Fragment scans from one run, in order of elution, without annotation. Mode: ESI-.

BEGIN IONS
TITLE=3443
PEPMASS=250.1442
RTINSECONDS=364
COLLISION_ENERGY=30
250.143 999
END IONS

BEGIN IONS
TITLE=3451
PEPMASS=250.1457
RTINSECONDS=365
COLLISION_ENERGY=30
234.113 190
250.144 999
END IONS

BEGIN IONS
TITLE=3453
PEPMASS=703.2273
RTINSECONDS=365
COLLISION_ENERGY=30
190.096 89
657.221 999
703.222 364
END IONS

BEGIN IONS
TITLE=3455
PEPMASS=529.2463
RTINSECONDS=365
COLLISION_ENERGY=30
175.040 84
335.336 52
429.230 204
461.256 999
END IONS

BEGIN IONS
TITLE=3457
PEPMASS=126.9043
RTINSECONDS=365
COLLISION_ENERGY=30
126.904 999
END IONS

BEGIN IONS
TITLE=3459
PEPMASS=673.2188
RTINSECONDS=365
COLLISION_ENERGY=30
551.200 506
627.215 999
673.218 830
END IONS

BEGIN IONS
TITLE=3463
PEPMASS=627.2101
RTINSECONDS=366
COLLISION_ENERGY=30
306.574 130
551.195 999
627.210 733
END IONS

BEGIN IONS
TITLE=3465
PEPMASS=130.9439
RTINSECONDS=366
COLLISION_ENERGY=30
100.934 999
END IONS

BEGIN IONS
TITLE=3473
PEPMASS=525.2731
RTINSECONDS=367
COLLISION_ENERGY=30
275.200 999
392.769 416
END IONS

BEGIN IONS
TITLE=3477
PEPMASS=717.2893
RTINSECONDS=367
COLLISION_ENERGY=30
173.046 635
555.258 999
END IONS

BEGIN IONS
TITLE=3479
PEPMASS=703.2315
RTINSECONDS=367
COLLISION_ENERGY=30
657.224 999
703.230 995
END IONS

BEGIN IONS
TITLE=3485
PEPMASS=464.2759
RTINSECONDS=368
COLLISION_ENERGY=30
134.039 163
135.042 454
136.048 184
161.025 264
175.043 233
179.032 212
432.250 456
464.277 999
END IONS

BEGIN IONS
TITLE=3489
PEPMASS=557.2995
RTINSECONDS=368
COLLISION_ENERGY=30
275.202 999
END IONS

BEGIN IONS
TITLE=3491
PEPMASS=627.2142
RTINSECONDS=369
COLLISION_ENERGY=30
551.200 999
627.213 493
END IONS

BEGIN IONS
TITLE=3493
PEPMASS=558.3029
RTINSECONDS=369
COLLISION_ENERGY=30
275.202 703
276.205 999
END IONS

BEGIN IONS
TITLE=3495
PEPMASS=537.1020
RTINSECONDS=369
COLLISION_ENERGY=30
375.070 999
END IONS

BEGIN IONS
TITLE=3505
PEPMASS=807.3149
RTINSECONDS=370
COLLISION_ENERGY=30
100.933 357
130.944 999
631.057 40
END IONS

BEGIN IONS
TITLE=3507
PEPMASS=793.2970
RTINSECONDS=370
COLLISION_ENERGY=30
116.928 999
END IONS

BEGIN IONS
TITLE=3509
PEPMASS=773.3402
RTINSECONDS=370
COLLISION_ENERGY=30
137.363 619
551.407 999
END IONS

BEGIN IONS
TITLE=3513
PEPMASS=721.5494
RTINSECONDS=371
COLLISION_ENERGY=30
101.024 47
119.034 43
125.024 49
161.045 49
179.057 59
235.082 124
277.217 593
305.089 42
397.136 999
415.146 419
END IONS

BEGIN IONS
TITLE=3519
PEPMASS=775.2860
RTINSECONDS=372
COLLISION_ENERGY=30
116.927 381
167.949 311
226.963 186
729.286 470
739.264 643
775.287 999
END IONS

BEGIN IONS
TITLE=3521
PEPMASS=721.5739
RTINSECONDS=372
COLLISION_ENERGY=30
101.024 46
125.024 52
161.046 57
179.056 58
235.082 128
277.217 585
287.077 42
305.088 41
397.136 999
415.146 419
END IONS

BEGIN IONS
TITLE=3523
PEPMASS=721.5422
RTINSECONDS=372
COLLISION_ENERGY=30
101.024 49
119.035 45
125.024 43
161.045 49
179.056 53
235.082 122
277.217 566
305.088 40
397.136 999
415.146 407
END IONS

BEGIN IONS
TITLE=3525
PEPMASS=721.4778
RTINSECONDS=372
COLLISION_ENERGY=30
101.024 46
119.035 45
125.024 46
161.045 43
179.056 53
235.082 126
277.217 542
305.088 41
397.136 999
415.146 425
END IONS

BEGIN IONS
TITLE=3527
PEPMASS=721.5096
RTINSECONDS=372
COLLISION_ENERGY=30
101.024 41
119.034 43
125.024 49
161.045 49
179.056 52
235.082 117
277.218 534
287.078 40
397.136 999
415.146 400
END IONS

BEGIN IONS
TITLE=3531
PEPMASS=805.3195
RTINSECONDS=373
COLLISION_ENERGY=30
128.950 999
130.944 66
543.169 31
END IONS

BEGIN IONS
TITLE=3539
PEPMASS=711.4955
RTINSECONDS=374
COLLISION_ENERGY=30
101.025 68
161.044 41
235.082 91
277.218 370
397.136 999
415.147 370
675.362 47
END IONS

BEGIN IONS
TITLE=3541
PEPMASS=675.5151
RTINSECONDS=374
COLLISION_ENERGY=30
101.024 90
119.034 56
125.023 100
161.046 139
179.056 120
235.082 180
277.217 999
305.089 59
397.136 658
415.146 389
END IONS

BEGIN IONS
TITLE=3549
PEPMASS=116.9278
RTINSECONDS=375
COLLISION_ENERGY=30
100.925 999
END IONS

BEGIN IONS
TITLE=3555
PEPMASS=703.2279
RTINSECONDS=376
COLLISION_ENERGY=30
539.197 100
599.215 240
625.192 92
657.228 333
659.237 121
703.228 999
END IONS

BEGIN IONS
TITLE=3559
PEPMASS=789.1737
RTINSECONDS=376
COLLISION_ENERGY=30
100.933 106
112.985 999
128.948 21
130.944 161
277.214 25
345.205 84
397.136 200
415.150 44
437.125 21
697.336 53
END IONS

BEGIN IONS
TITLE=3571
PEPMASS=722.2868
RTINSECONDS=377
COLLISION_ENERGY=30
101.024 62
125.024 72
179.056 91
235.083 155
277.218 444
278.221 515
397.135 999
398.139 805
415.146 412
416.150 360
END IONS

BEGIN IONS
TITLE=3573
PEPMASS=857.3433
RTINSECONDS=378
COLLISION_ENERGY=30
112.985 999
180.972 523
458.347 77
END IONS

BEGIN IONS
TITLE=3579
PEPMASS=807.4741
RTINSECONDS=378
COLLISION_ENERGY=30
100.933 528
130.944 999
END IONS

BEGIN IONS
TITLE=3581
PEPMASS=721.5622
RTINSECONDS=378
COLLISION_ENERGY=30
101.024 42
119.035 45
125.024 51
161.045 41
179.056 56
235.083 122
277.217 543
305.088 39
397.136 999
415.146 420
END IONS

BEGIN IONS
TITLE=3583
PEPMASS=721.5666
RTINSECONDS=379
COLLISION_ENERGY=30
101.024 40
125.024 48
161.046 49
179.056 54
235.082 122
277.217 562
287.078 39
305.088 42
397.135 999
415.146 394
END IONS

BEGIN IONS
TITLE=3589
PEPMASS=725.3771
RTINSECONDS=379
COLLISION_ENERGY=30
277.215 847
278.220 886
279.222 862
399.139 646
400.144 999
END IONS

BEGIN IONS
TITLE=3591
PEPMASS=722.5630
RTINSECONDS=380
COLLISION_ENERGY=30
125.024 81
235.082 149
236.086 72
277.217 456
278.221 442
305.088 69
397.136 999
398.139 783
415.146 403
416.150 316
END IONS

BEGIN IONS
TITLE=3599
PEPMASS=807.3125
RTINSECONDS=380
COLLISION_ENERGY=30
100.933 491
130.944 999
131.004 21
131.020 28
END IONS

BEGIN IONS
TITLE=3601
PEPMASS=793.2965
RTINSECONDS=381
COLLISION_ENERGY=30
116.928 999
117.003 23
END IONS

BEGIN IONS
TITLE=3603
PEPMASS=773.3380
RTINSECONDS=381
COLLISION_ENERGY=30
130.945 999
END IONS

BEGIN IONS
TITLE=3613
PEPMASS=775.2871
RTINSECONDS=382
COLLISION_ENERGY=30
116.929 812
387.167 404
729.286 999
775.288 962
END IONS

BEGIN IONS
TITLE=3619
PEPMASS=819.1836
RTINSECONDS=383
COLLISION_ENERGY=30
100.934 369
130.943 999
757.143 93
END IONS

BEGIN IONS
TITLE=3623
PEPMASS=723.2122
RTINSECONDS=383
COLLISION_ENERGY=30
235.082 181
277.217 606
278.221 524
279.224 303
397.136 706
398.139 999
399.141 995
415.147 312
416.149 411
417.151 403
END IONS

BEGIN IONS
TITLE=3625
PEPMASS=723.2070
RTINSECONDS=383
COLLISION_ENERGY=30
235.082 157
277.218 603
278.221 417
279.223 289
397.136 771
398.139 868
399.141 999
415.146 270
416.149 372
417.152 389
END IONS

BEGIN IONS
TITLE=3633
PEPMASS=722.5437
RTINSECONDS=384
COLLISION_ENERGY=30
125.024 67
161.045 75
179.056 91
235.083 171
277.217 473
278.221 486
397.136 999
398.140 802
415.146 390
416.150 318
END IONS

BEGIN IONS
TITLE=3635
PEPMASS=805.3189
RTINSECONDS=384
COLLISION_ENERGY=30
116.928 999
128.949 880
130.944 268
END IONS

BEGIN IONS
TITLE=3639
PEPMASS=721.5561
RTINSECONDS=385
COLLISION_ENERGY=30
113.023 43
125.024 39
143.034 41
161.045 39
179.056 48
235.082 112
277.217 528
305.088 40
397.136 999
415.146 390
END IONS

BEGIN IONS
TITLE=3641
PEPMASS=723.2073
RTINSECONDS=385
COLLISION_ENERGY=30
277.217 582
278.220 398
279.222 285
397.136 801
398.139 928
399.142 999
415.145 297
416.150 260
417.152 394
723.208 205
END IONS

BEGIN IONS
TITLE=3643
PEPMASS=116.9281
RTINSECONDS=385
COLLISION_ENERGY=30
100.925 999
END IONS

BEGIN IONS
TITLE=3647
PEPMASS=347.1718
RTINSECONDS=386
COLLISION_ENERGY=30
217.068 976
217.077 999
END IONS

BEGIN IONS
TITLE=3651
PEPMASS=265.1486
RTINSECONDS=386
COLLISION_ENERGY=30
265.146 999
END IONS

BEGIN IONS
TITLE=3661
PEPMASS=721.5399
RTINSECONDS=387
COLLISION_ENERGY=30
101.024 50
125.024 45
161.045 51
179.056 61
235.083 115
277.218 480
305.087 42
397.135 999
397.264 37
415.147 426
END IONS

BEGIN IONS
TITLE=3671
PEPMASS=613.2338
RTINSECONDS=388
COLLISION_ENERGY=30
100.933 999
116.928 828
180.960 238
194.941 255
226.965 285
277.217 420
298.988 420
387.164 296
402.150 261
435.186 546
END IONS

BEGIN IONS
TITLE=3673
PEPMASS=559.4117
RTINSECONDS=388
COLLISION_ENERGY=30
253.093 108
277.218 999
END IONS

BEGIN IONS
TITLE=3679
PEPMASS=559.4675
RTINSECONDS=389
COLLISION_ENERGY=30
253.093 118
277.217 999
END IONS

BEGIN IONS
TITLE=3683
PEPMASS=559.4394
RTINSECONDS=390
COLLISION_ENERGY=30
253.093 115
277.217 999
END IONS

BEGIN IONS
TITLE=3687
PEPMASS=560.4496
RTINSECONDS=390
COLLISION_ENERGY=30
161.045 21
253.093 126
254.097 57
277.217 578
277.321 34
278.221 999
278.316 24
278.332 26
END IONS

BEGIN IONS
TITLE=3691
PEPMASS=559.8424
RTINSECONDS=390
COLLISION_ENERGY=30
161.045 22
253.093 149
254.096 66
277.218 764
277.316 30
278.221 999
278.313 27
278.337 29
END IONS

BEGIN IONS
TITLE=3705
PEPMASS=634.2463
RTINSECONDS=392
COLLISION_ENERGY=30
116.928 999
END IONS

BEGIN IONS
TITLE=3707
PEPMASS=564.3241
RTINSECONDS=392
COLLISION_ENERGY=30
277.217 815
278.220 999
279.222 917
504.293 120
END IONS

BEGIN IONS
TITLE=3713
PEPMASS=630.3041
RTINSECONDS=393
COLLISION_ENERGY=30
112.985 999
277.216 400
END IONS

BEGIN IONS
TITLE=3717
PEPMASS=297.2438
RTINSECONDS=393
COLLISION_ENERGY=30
183.011 999
197.026 395
297.246 653
END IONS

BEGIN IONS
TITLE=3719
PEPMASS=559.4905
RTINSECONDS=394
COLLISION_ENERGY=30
253.093 114
277.218 999
277.317 25
277.334 22
END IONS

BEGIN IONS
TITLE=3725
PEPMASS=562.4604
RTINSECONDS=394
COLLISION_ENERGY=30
242.079 33
277.218 999
277.312 30
502.296 43
END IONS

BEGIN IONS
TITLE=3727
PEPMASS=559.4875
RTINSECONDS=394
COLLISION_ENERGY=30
253.093 114
277.217 999
277.326 48
END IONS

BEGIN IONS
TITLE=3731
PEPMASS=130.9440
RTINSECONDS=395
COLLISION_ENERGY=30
100.933 999
END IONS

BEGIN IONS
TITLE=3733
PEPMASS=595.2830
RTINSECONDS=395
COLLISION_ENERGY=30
277.217 654
527.287 999
END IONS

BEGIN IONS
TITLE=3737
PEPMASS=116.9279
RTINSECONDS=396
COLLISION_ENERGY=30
100.925 999
END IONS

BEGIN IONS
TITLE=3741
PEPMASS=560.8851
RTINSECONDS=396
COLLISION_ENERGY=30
101.021 27
253.093 150
254.095 131
255.098 86
277.218 999
278.221 826
279.224 724
END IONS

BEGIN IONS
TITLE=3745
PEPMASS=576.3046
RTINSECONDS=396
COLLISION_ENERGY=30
576.257 999
END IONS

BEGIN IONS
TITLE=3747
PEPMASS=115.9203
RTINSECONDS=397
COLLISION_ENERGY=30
107.347 999
END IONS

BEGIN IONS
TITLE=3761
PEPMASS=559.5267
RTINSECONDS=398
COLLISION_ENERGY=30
253.093 105
277.217 999
277.334 21
END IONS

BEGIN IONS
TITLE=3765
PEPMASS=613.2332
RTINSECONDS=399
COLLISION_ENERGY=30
100.933 673
116.928 999
126.949 170
267.970 165
268.976 193
361.151 311
387.159 287
435.186 656
577.215 349
613.239 189
END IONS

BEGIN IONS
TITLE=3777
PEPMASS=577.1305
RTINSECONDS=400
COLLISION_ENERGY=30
125.024 66
148.991 79
152.986 121
164.986 219
206.997 104
225.008 999
243.018 105
277.218 117
299.044 220
577.131 80
END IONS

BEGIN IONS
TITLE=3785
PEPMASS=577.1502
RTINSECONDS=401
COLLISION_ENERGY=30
125.024 61
148.991 75
152.986 120
164.986 233
182.997 55
206.997 122
225.007 999
243.018 104
277.218 132
299.044 219
END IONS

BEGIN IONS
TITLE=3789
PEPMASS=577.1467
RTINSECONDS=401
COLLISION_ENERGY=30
125.024 70
148.991 67
152.986 122
164.986 235
206.997 123
225.008 999
243.018 120
277.218 123
299.044 224
577.143 108
END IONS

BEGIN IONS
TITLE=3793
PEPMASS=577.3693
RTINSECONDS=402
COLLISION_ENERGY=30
125.024 80
148.991 77
152.986 124
164.986 237
182.997 46
206.997 106
225.007 999
243.018 112
277.217 121
299.044 216
END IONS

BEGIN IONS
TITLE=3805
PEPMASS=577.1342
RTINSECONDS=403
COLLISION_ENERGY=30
125.024 66
148.991 78
152.986 120
164.986 236
182.997 55
206.997 102
225.007 999
243.018 103
277.217 124
299.044 221
END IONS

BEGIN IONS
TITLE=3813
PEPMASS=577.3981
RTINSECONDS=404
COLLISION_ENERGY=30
125.024 77
148.991 85
152.986 121
164.986 252
182.997 52
206.997 109
225.007 999
243.018 91
277.217 129
299.045 217
END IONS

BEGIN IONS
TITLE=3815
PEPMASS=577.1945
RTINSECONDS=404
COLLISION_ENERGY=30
125.024 64
148.991 76
152.986 141
164.986 245
182.997 50
206.997 116
225.007 999
243.018 104
277.217 123
299.044 236
END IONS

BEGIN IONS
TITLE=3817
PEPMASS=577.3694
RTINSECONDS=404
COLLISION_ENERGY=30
125.024 69
148.991 84
152.986 122
164.986 251
182.997 63
206.997 125
225.007 999
243.018 100
277.218 134
299.044 227
END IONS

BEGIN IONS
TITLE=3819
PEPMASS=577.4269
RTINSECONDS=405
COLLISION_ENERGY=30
125.024 79
148.991 79
152.986 130
164.986 256
182.997 47
206.997 108
225.007 999
243.018 98
277.217 142
299.044 224
END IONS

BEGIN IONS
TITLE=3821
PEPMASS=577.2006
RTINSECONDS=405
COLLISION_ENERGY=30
125.024 69
148.991 73
152.986 123
164.986 251
182.997 51
206.997 104
225.007 999
243.018 97
277.218 134
299.044 213
END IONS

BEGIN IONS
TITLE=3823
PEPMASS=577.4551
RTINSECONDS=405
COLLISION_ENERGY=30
125.024 77
148.991 90
152.986 108
164.986 248
182.996 61
206.997 108
225.007 999
243.018 102
277.217 134
299.044 228
END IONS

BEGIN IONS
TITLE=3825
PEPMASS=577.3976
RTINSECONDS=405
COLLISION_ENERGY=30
125.024 68
148.991 78
152.986 123
164.986 252
182.996 60
206.996 112
225.008 999
243.018 92
277.217 127
299.044 218
END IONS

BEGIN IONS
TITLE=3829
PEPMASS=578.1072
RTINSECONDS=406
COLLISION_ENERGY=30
125.024 76
152.986 155
164.986 252
206.997 95
225.007 999
226.011 302
243.018 103
278.221 123
299.044 197
300.048 95
END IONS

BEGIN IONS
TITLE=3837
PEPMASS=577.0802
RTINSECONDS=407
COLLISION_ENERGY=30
125.024 76
148.991 69
152.986 104
164.986 236
182.996 44
206.997 111
225.008 999
243.018 95
277.218 122
299.044 225
END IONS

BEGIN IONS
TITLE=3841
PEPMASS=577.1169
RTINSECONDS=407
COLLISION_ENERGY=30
125.024 69
148.991 73
152.986 115
164.986 242
182.997 58
206.997 108
225.007 999
243.018 93
277.217 137
299.044 232
END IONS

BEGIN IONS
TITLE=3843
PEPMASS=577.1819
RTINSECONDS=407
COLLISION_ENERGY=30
125.024 65
148.991 74
152.986 108
164.986 250
206.997 103
225.007 999
243.018 98
277.217 117
299.044 216
577.175 67
END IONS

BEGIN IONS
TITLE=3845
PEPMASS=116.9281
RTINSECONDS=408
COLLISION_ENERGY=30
100.904 632
100.926 999
END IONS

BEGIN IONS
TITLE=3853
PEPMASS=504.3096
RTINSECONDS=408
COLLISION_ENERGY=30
279.233 999
END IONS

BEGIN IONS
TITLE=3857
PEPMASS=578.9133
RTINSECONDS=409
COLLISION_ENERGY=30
150.988 112
152.986 94
154.983 97
164.986 234
166.985 175
225.008 404
226.010 263
227.004 999
277.217 232
301.041 320
END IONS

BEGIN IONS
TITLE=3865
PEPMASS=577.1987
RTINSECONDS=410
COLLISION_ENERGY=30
122.975 42
125.024 70
148.991 81
152.986 130
164.986 229
206.997 118
225.007 999
243.018 79
277.217 125
299.045 221
END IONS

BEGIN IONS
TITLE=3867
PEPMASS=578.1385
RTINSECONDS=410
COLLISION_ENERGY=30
148.991 79
152.986 137
164.986 288
165.989 84
206.998 111
225.008 999
226.011 280
278.220 87
299.045 177
300.047 110
END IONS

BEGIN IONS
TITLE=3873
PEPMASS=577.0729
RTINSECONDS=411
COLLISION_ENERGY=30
125.024 69
148.991 82
152.986 101
164.986 246
206.997 108
225.008 999
225.102 49
243.018 56
277.217 104
299.044 231
END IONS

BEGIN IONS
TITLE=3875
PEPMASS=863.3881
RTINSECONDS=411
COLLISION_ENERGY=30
135.045 77
173.043 158
179.034 146
335.074 164
483.311 159
513.101 133
527.300 128
568.748 72
701.358 999
863.388 477
END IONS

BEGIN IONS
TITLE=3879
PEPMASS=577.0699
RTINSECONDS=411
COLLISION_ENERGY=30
125.024 85
148.991 74
152.986 124
164.986 247
206.997 108
225.007 999
243.018 41
277.217 121
299.044 239
END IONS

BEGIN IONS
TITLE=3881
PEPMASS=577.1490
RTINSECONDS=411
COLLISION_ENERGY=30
125.024 63
134.975 50
148.991 79
152.986 124
164.986 285
206.997 122
225.008 999
277.218 105
299.045 249
577.144 197
END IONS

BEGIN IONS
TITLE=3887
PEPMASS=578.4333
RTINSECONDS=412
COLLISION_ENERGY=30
148.992 117
152.986 170
164.986 344
165.988 127
206.997 124
225.007 999
226.011 357
299.045 207
300.049 111
578.428 161
END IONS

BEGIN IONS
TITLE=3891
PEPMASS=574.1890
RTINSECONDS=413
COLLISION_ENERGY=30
205.930 359
206.917 266
236.926 374
250.248 254
279.234 999
450.149 259
464.131 517
465.140 289
466.139 605
483.144 482
END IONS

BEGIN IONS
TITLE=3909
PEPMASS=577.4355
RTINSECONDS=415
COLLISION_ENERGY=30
125.024 98
134.976 69
148.991 118
152.986 126
164.986 353
206.997 112
225.007 999
277.217 128
299.044 267
577.438 181
END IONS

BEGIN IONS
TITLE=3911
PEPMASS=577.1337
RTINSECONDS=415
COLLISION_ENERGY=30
125.024 66
148.991 82
152.986 119
164.986 301
206.996 104
225.007 999
277.216 116
299.045 283
577.136 126
END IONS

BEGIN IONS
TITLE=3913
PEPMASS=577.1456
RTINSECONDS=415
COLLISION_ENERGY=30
125.024 69
134.975 42
148.991 66
152.986 93
164.986 269
206.997 116
225.007 999
277.218 96
299.045 254
577.154 184
END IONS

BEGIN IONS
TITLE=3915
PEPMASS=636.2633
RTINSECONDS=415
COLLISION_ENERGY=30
116.928 999
578.265 34
END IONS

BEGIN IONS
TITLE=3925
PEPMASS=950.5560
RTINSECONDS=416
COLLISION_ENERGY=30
152.996 198
431.221 999
END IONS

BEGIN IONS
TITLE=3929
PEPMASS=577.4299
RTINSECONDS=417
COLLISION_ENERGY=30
125.025 72
148.991 89
152.986 124
164.986 323
206.997 105
225.007 999
277.217 107
299.044 245
577.430 212
END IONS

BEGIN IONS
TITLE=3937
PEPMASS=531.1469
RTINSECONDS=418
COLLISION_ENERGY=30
178.884 999
179.206 41
196.896 118
END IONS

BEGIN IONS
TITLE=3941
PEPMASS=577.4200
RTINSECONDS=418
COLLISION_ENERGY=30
125.024 85
134.975 56
148.992 74
152.986 157
164.986 295
206.996 96
225.008 999
277.217 109
299.044 248
577.414 170
END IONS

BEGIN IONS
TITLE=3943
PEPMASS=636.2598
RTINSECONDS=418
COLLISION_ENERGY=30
116.928 999
END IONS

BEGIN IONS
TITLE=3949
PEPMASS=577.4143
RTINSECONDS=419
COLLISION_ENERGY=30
125.024 77
134.976 56
148.990 88
152.985 87
164.986 241
206.997 90
225.008 999
277.217 102
299.044 258
577.413 159
END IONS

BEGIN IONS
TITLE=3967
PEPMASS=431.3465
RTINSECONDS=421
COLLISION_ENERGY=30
150.980 27
152.995 999
171.006 35
END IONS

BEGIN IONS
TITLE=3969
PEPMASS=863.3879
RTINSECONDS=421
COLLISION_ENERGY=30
135.045 80
152.996 286
173.046 195
179.034 117
351.069 53
431.223 465
527.302 41
701.356 999
863.391 336
END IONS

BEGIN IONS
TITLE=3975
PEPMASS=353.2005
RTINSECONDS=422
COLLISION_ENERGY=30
179.447 96
353.202 999
END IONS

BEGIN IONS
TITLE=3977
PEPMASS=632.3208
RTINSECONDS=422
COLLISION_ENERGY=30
112.985 999
END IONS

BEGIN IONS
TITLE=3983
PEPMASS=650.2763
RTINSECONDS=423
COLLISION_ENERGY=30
100.934 636
130.944 999
END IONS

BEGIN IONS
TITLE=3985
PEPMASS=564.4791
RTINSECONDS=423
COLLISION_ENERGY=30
224.070 69
242.079 27
279.233 999
279.336 46
504.310 120
END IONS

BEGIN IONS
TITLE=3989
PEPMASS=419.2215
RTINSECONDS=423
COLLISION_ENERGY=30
251.202 999
END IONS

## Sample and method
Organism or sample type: Ipomoea batatas
MS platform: Shimadzu LCMS-9030
Method: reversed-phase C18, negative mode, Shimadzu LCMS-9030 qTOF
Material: leaves
Extract: 80% methanol
Strain: Jane
Sample: chromatography: Reversed phase; Shim pack Velox C18 (100 x 2.1 mm, 2.7 um); sample source: leaves Biological Replication
Study: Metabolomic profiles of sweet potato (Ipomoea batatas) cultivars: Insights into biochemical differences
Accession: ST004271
